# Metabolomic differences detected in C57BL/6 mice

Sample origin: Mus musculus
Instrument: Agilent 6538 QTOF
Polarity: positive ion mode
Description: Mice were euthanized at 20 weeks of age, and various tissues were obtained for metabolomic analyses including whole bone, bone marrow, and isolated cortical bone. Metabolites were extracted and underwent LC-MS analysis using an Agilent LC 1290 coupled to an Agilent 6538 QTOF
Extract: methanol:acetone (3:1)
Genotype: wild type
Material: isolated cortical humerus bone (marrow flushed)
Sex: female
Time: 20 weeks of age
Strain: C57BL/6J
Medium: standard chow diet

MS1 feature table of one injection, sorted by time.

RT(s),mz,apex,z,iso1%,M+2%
169,219.966,1.6e3,-,-,-
169,277.100,1.4e3,-,-,-
170,581.128,1.0e4,1,30,-
170,527.815,9.1e3,-,-,-
170,1037.586,7.8e3,1,54,38
170,269.083,7.7e3,-,-,-
170,335.159,6.7e3,1,27,-
170,376.039,6.3e3,-,-,-
170,487.038,5.8e3,-,-,-
170,619.078,5.6e3,-,-,-
170,599.259,5.6e3,1,34,-
170,644.117,5.1e3,-,-,-
170,572.017,4.8e3,-,-,-
170,597.098,3.4e3,-,-,-
170,354.997,3.0e3,-,-,-
170,555.027,2.9e3,-,-,-
170,639.237,2.7e3,-,-,-
170,457.208,2.7e3,-,-,-
170,575.116,2.6e3,-,-,-
170,475.799,2.4e3,-,-,-
170,787.109,2.0e3,-,-,-
170,761.129,1.9e3,-,-,-
170,539.779,1.9e3,-,-,-
170,614.000,1.7e3,-,-,-
170,517.344,1.7e3,-,-,-
170,745.351,1.5e3,-,-,-
170,751.078,1.4e3,-,-,-
172,603.105,1.1e4,1,33,-
172,486.264,7.9e3,2,52,-
172,1021.617,6.0e3,1,60,-
172,344.997,4.2e3,-,-,-
172,499.303,3.9e3,-,-,-
172,950.541,3.5e3,-,-,-
172,989.590,3.2e3,1,55,-
172,603.318,2.8e3,1,43,-
172,548.842,2.5e3,-,-,-
172,283.277,2.0e3,-,-,-
172,573.207,1.6e3,-,-,-
172,321.123,1.5e3,-,-,-
173,495.827,5.6e3,2,63,-
173,514.272,5.5e3,2,53,-
173,459.211,4.7e3,-,-,-
173,522.586,4.4e3,-,-,-
173,377.146,4.4e3,-,-,-
173,595.332,3.1e3,-,-,-
173,503.813,3.0e3,2,63,-
173,607.040,2.9e3,-,-,-
175,505.219,6.0e3,-,-,-
175,151.121,4.1e3,-,-,-
175,973.618,3.2e3,-,-,-
175,649.291,2.4e3,-,-,-
175,376.977,1.9e3,-,-,-
176,282.271,5.2e3,-,-,-
176,347.138,3.0e3,-,-,-
176,214.951,2.7e3,-,-,-
176,268.257,2.6e3,-,-,-
176,399.124,2.3e3,-,-,-
176,520.506,1.8e3,-,-,-
176,474.995,1.6e3,-,-,-
176,376.984,1.5e3,-,-,-
177,234.934,5.8e3,-,-,-
177,178.986,2.8e3,-,-,-
177,384.107,1.9e3,-,-,-
177,431.385,1.6e3,-,-,-
179,511.264,3.9e3,-,-,-
179,429.365,3.7e3,-,-,-
179,559.814,3.0e3,-,-,-
179,518.334,2.8e3,-,-,-
179,671.608,2.2e3,-,-,-
179,517.107,1.9e3,-,-,-
180,139.100,1.0e4,-,-,-
180,254.244,3.1e3,-,-,-
180,518.342,3.1e3,-,-,-
180,240.224,3.0e3,-,-,-
180,495.123,2.7e3,-,-,-
180,516.269,2.6e3,-,-,-
180,140.107,2.4e3,-,-,-
180,312.021,2.3e3,-,-,-
180,274.271,2.3e3,-,-,-
180,310.303,2.2e3,-,-,-
180,402.096,2.1e3,-,-,-
180,275.072,2.0e3,-,-,-
180,301.140,1.4e3,-,-,-
181,147.087,7.3e3,-,-,-
181,170.114,3.4e3,-,-,-
181,385.171,3.2e3,-,-,-
181,359.150,3.2e3,-,-,-
181,560.497,3.1e3,-,-,-
181,464.990,3.0e3,-,-,-
181,584.873,3.0e3,-,-,-
181,672.618,2.5e3,-,-,-
181,693.321,2.2e3,-,-,-
181,532.981,1.5e3,-,-,-
183,217.097,8.7e3,-,-,-
183,357.143,7.7e3,-,-,-
183,627.308,7.6e3,-,-,-
183,379.188,6.3e3,1,21,-
183,559.312,5.2e3,-,-,-
183,509.276,4.8e3,2,37,-
183,686.580,4.7e3,1,44,-
183,387.133,4.7e3,-,-,-
183,573.332,4.0e3,-,-,-
183,549.828,3.7e3,-,-,-
183,373.118,2.9e3,-,-,-
183,395.160,2.7e3,-,-,-
183,584.369,2.4e3,-,-,-
183,380.008,1.8e3,-,-,-
183,144.062,1.8e3,-,-,-
183,589.305,1.6e3,-,-,-
183,399.298,1.5e3,-,-,-
184,561.288,5.8e3,2,41,-
184,343.126,4.3e3,-,-,-
184,169.032,4.1e3,-,-,-
184,517.843,3.6e3,-,-,-
184,346.012,3.6e3,-,-,-
184,260.050,3.6e3,-,-,-
184,576.468,3.5e3,-,-,-
184,684.558,3.0e3,-,-,-
184,625.333,2.6e3,2,78,-
184,604.497,2.1e3,-,-,-
184,516.767,2.0e3,-,-,-
184,425.131,1.8e3,-,-,-
184,588.529,1.8e3,-,-,-
185,459.270,5.9e3,-,-,-
185,643.288,4.2e3,1,35,-
185,481.978,2.7e3,-,-,-
185,617.348,2.7e3,-,-,-
185,1081.614,2.3e3,-,-,-
185,146.014,2.2e3,-,-,-
185,127.118,2.1e3,-,-,-
185,431.010,1.9e3,-,-,-
185,648.627,1.4e3,-,-,-
187,221.035,8.1e3,-,-,-
187,536.286,7.9e3,2,51,-
187,212.997,7.2e3,-,-,-
187,478.313,4.1e3,1,32,-
187,250.950,3.9e3,-,-,-
187,338.964,3.8e3,-,-,-
187,320.090,3.6e3,-,-,-
187,252.987,3.4e3,-,-,-
187,617.340,2.5e3,-,-,-
187,157.136,2.5e3,-,-,-
187,525.827,2.5e3,-,-,-
187,545.824,2.5e3,-,-,-
187,1033.616,2.1e3,-,-,-
187,789.384,1.7e3,-,-,-
187,1017.643,1.6e3,-,-,-
187,249.151,1.6e3,-,-,-
187,186.071,1.5e3,-,-,-
187,561.494,1.5e3,-,-,-
188,282.277,5.6e3,-,-,-
188,503.235,4.7e3,-,-,-
188,336.064,3.4e3,-,-,-
188,227.158,2.5e3,-,-,-
188,268.958,2.4e3,-,-,-
188,325.243,2.1e3,-,-,-
188,101.114,1.6e3,-,-,-
188,566.979,1.6e3,-,-,-
188,340.278,1.5e3,-,-,-
188,564.853,1.5e3,-,-,-
188,273.160,1.4e3,-,-,-
190,234.976,9.6e3,-,-,-
190,565.217,5.0e3,-,-,-
190,338.958,4.0e3,-,-,-
190,106.112,3.3e3,-,-,-
190,296.289,2.7e3,-,-,-
190,252.025,1.9e3,-,-,-
190,471.069,1.9e3,-,-,-
190,243.285,1.7e3,-,-,-
190,229.138,1.5e3,-,-,-
191,363.016,5.4e3,-,-,-
191,279.090,3.9e3,-,-,-
191,581.824,2.5e3,-,-,-
191,474.934,2.1e3,-,-,-
191,428.364,2.1e3,-,-,-
191,575.825,2.0e3,-,-,-
191,389.243,1.9e3,-,-,-
191,523.804,1.6e3,-,-,-
191,592.366,1.4e3,-,-,-
192,257.108,6.1e3,-,-,-
192,198.125,5.6e3,-,-,-
192,126.089,3.8e3,-,-,-
192,555.289,3.2e3,-,-,-
192,462.346,3.1e3,-,-,-
192,606.380,2.5e3,-,-,-
192,127.122,2.1e3,-,-,-
192,571.269,2.1e3,-,-,-
192,547.840,2.1e3,-,-,-
192,182.150,2.0e3,-,-,-
192,188.026,1.7e3,-,-,-
194,160.127,6.7e3,-,-,-
194,464.997,4.4e3,-,-,-
194,540.353,2.8e3,-,-,-
194,302.965,2.5e3,-,-,-
194,161.106,2.2e3,-,-,-
194,598.391,2.2e3,2,115,-
194,149.115,2.1e3,-,-,-
194,342.328,2.0e3,-,-,-
194,163.125,1.6e3,-,-,-
195,449.021,1.0e4,1,18,-
195,104.958,5.5e3,-,-,-
195,581.321,4.4e3,-,-,-
195,563.853,3.3e3,2,84,-
195,381.033,2.9e3,-,-,-
195,592.865,2.3e3,-,-,-
195,300.283,2.3e3,-,-,-
195,614.871,2.3e3,-,-,-
195,584.991,1.9e3,-,-,-
195,668.952,1.8e3,-,-,-
195,589.812,1.7e3,-,-,-
195,144.079,1.4e3,-,-,-
196,206.065,5.8e3,-,-,-
196,423.211,5.0e3,-,-,-
196,439.185,2.6e3,-,-,-
196,606.885,1.9e3,-,-,-
196,572.342,1.5e3,-,-,-
198,582.302,9.5e3,2,52,-
198,363.023,6.1e3,-,-,-
198,671.337,3.8e3,-,-,-
198,128.104,3.5e3,-,-,-
198,647.343,3.0e3,2,79,-
198,112.895,2.8e3,-,-,-
198,259.909,2.8e3,-,-,-
198,213.139,2.5e3,-,-,-
198,112.072,2.4e3,-,-,-
198,634.865,2.0e3,-,-,-
198,639.360,1.8e3,2,105,-
198,302.300,1.6e3,-,-,-
198,188.141,1.4e3,-,-,-
199,539.852,3.7e3,-,-,-
199,462.339,3.7e3,-,-,-
199,687.309,3.7e3,-,-,-
199,213.144,2.5e3,-,-,-
199,149.110,2.3e3,-,-,-
199,420.212,2.2e3,-,-,-
199,347.164,2.1e3,-,-,-
199,385.376,1.5e3,-,-,-
199,600.963,1.5e3,-,-,-
199,178.986,1.4e3,-,-,-
200,243.936,4.6e3,-,-,-
200,286.947,3.9e3,-,-,-
200,503.297,3.0e3,-,-,-
200,624.846,2.7e3,-,-,-
200,576.317,2.4e3,-,-,-
200,731.337,2.0e3,-,-,-
200,854.803,1.6e3,-,-,-
200,515.882,1.4e3,-,-,-
202,558.301,9.1e3,2,62,-
202,295.033,7.3e3,-,-,-
202,131.959,6.1e3,-,-,-
202,176.141,5.9e3,-,-,-
202,104.954,5.2e3,-,-,-
202,604.318,4.8e3,2,69,-
202,150.972,4.4e3,-,-,-
202,144.977,4.4e3,-,-,-
202,378.897,3.7e3,-,-,-
202,127.118,3.5e3,-,-,-
202,597.336,3.4e3,-,-,-
202,661.256,2.2e3,-,-,-
202,146.978,2.1e3,-,-,-
202,702.850,1.9e3,-,-,-
202,566.979,1.9e3,-,-,-
202,190.155,1.7e3,-,-,-
202,124.920,1.6e3,-,-,-
202,515.985,1.6e3,-,-,-
203,609.244,8.0e3,1,39,-
203,164.139,5.8e3,-,-,-
203,541.833,5.0e3,-,-,-
203,258.896,3.6e3,-,-,-
203,133.956,2.8e3,-,-,-
203,139.910,2.7e3,-,-,-
203,718.835,2.4e3,-,-,-
203,560.489,2.0e3,-,-,-
203,462.862,1.7e3,-,-,-
203,666.822,1.7e3,-,-,-
203,669.357,1.6e3,-,-,-
203,803.803,1.6e3,-,-,-
203,641.833,1.6e3,-,-,-
203,244.921,1.5e3,-,-,-
203,463.873,1.5e3,-,-,-
205,596.325,1.1e4,2,62,-
205,363.016,6.6e3,-,-,-
205,106.948,5.2e3,-,-,-
205,233.024,4.9e3,-,-,-
205,560.786,4.5e3,-,-,-
205,549.364,3.5e3,-,-,-
205,344.029,3.1e3,-,-,-
205,547.263,2.9e3,-,-,-
205,404.912,2.4e3,-,-,-
205,311.008,2.1e3,-,-,-
205,240.230,2.1e3,-,-,-
205,359.229,1.7e3,-,-,-
205,565.845,1.7e3,-,-,-
205,188.031,1.6e3,-,-,-
205,166.949,1.4e3,-,-,-
206,270.975,7.6e3,-,-,-
206,580.315,7.6e3,2,59,-
206,553.300,7.5e3,-,-,-
206,329.024,6.1e3,-,-,-
206,122.923,6.0e3,-,-,-
206,174.934,4.5e3,-,-,-
206,446.879,3.9e3,-,-,-
206,352.897,3.1e3,-,-,-
206,336.925,2.6e3,-,-,-
206,628.895,2.2e3,-,-,-
206,472.898,2.2e3,-,-,-
206,561.865,2.0e3,-,-,-
206,598.331,1.9e3,-,-,-
206,161.101,1.9e3,-,-,-
206,578.306,1.9e3,-,-,-
206,530.847,1.8e3,-,-,-
206,640.812,1.8e3,-,-,-
206,760.812,1.8e3,-,-,-
206,734.812,1.8e3,-,-,-
206,676.854,1.7e3,-,-,-
206,490.907,1.5e3,-,-,-
206,171.146,1.4e3,-,-,-
206,625.854,1.4e3,-,-,-
207,306.078,1.1e4,-,-,-
207,328.059,9.6e3,-,-,-
207,142.119,7.7e3,-,-,-
207,172.130,7.6e3,-,-,-
207,567.327,5.3e3,-,-,-
207,430.908,4.5e3,-,-,-
207,488.867,3.6e3,-,-,-
207,556.856,3.6e3,-,-,-
207,603.335,3.6e3,2,69,-
207,608.866,2.7e3,-,-,-
207,128.140,2.4e3,-,-,-
207,464.030,2.2e3,-,-,-
207,620.402,2.1e3,2,86,-
207,246.092,2.0e3,-,-,-
207,277.100,1.8e3,-,-,-
207,770.841,1.7e3,-,-,-
207,322.046,1.7e3,-,-,-
207,776.790,1.6e3,-,-,-
207,523.597,1.5e3,-,-,-
207,786.826,1.5e3,-,-,-
207,642.415,1.5e3,-,-,-
209,437.183,8.4e3,-,-,-
209,747.480,5.4e3,-,-,-
209,114.088,4.5e3,-,-,-
209,154.120,3.3e3,-,-,-
209,598.842,3.2e3,-,-,-
209,775.511,2.9e3,-,-,-
209,614.810,2.4e3,-,-,-
209,178.117,2.4e3,-,-,-
209,368.864,2.3e3,-,-,-
209,715.361,2.3e3,-,-,-
209,158.092,2.2e3,-,-,-
209,595.850,2.1e3,-,-,-
209,599.318,2.0e3,-,-,-
209,749.497,1.9e3,-,-,-
209,886.755,1.8e3,1,68,-
209,182.150,1.7e3,-,-,-
209,750.783,1.6e3,-,-,-
209,753.530,1.4e3,-,-,-
210,232.891,9.9e3,-,-,-
210,437.190,9.8e3,1,29,-
210,218.915,9.1e3,-,-,-
210,135.102,4.8e3,-,-,-
210,106.062,4.6e3,-,-,-
210,773.498,2.9e3,-,-,-
210,723.486,2.8e3,-,-,-
210,771.478,2.7e3,1,75,-
210,751.517,2.4e3,-,-,-
210,797.495,2.3e3,-,-,-
210,745.465,2.2e3,-,-,-
210,1109.665,2.0e3,-,-,-
211,206.890,9.9e3,-,-,-
211,107.070,6.4e3,-,-,-
211,196.860,4.1e3,-,-,-
211,138.904,3.4e3,-,-,-
211,163.130,2.7e3,-,-,-
211,467.242,2.4e3,-,-,-
211,408.763,2.2e3,-,-,-
213,222.864,5.4e3,-,-,-
213,272.787,4.1e3,-,-,-
213,258.812,3.5e3,-,-,-
213,398.735,3.0e3,-,-,-
213,637.295,2.8e3,-,-,-
213,456.695,2.5e3,-,-,-
213,642.591,2.5e3,-,-,-
213,668.592,2.4e3,-,-,-
213,168.133,2.4e3,-,-,-
213,282.821,2.3e3,-,-,-
213,524.679,2.3e3,-,-,-
213,382.759,2.1e3,-,-,-
213,450.747,2.1e3,-,-,-
213,516.649,2.0e3,-,-,-
213,458.689,1.9e3,-,-,-
213,768.535,1.8e3,-,-,-
214,230.113,8.1e3,-,-,-
214,158.149,5.8e3,-,-,-
214,270.792,3.3e3,-,-,-
214,272.178,2.7e3,-,-,-
214,590.581,2.4e3,-,-,-
214,388.708,2.3e3,-,-,-
214,472.663,2.2e3,-,-,-
214,600.605,2.2e3,-,-,-
